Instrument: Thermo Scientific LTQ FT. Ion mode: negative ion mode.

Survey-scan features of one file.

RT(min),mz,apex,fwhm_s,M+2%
8.19,423.010,2.4e3,16,-
8.19,607.013,2.0e3,15,-
8.19,1265.987,2.0e3,30,-
8.19,497.152,1.8e3,17,-
8.22,589.064,1.8e4,15,-
8.22,375.055,9.6e3,21,-
8.22,173.009,6.6e3,30,-
8.22,811.080,4.9e3,13,-
8.22,795.109,3.5e3,12,-
8.22,398.995,3.3e3,17,-
8.22,567.082,2.8e3,17,-
8.22,569.031,2.4e3,17,-
8.22,388.982,2.2e3,17,-
8.22,329.013,2.2e3,17,-
8.22,597.062,2.0e3,11,-
8.22,627.022,1.9e3,20,-
8.22,619.055,1.8e3,22,-
8.26,655.081,8.0e3,19,-
8.26,591.024,4.3e3,19,-
8.26,427.002,4.3e3,31,-
8.26,547.153,3.3e3,44,-
8.26,303.012,3.1e3,20,-
8.26,463.990,2.6e3,31,-
8.26,531.038,2.4e3,31,-
8.26,599.020,2.2e3,10,-
8.26,693.036,2.2e3,20,-
8.26,817.091,2.0e3,13,-
8.29,661.086,1.3e4,22,8
8.29,677.061,1.1e4,22,-
8.29,639.104,1.0e4,18,-
8.29,867.129,1.9e3,18,-
8.32,385.099,1.1e4,35,-
8.32,1035.367,9.8e3,41,16
8.32,473.000,3.6e3,20,-
8.32,625.089,1.8e3,12,-
8.32,1165.992,1.8e3,52,-
8.35,554.146,1.2e4,37,-
8.35,819.433,1.1e4,46,-
8.35,435.019,9.6e3,24,-
8.35,425.005,6.3e3,35,-
8.35,647.070,5.7e3,20,-
8.35,663.046,4.7e3,20,-
8.35,262.994,2.5e3,45,-
8.35,675.013,2.2e3,33,-
8.38,288.997,8.2e3,44,-
8.38,455.043,7.0e3,31,-
8.38,471.016,5.9e3,31,-
8.38,655.064,4.2e3,28,-
8.38,405.029,3.0e3,18,-
8.38,457.001,3.0e3,22,-
8.38,641.050,2.4e3,16,-
8.38,451.033,2.3e3,22,-
8.38,677.010,1.8e3,33,-
8.42,441.027,3.3e3,20,-
8.42,310.979,2.1e3,45,-
8.45,464.958,3.3e3,47,-
8.45,577.132,2.0e3,41,-
8.49,273.023,1.5e4,49,-
8.49,462.961,4.6e3,41,-
8.49,592.102,2.5e3,47,-
8.49,324.985,1.8e3,35,-
8.52,220.959,1.6e4,102,-
8.52,334.994,3.5e3,47,-
8.52,678.098,2.5e3,16,-
8.52,295.005,2.2e3,41,-
8.56,446.987,1.1e4,45,66
8.56,480.078,1.9e3,16,-
8.60,552.099,1.5e4,18,-
8.60,576.128,6.3e3,45,-
8.60,574.081,4.7e3,16,-
8.60,619.173,2.6e3,16,-
8.60,432.064,2.0e3,33,-
8.64,392.062,3.6e3,16,-
8.64,590.055,3.1e3,26,-
8.64,414.044,2.5e3,16,-
8.64,649.367,2.3e3,39,-
8.64,697.213,2.1e3,43,-
8.64,219.966,2.0e3,77,-
8.64,566.026,2.0e3,11,-
8.64,526.120,1.8e3,14,-
8.68,207.060,1.9e3,35,-
8.68,303.952,1.8e3,29,-
8.75,394.108,9.8e3,57,-
8.75,462.911,2.4e3,29,-
8.78,1147.697,5.2e3,57,-
8.78,288.947,4.3e3,37,-
8.78,304.921,2.0e3,33,-
8.82,293.049,3.6e3,35,-
8.82,160.957,3.5e3,57,-
8.82,868.147,2.8e3,11,-
8.82,387.115,2.5e3,45,-
8.82,570.069,2.3e3,39,-
8.82,221.963,1.8e3,35,-
8.86,348.103,1.7e4,45,-
8.86,662.103,1.1e4,11,-
8.86,399.026,5.4e3,43,-
8.90,568.073,4.0e3,37,-
8.90,222.956,2.7e3,63,-
8.90,727.383,2.7e3,33,-
8.90,1135.663,2.2e3,35,-
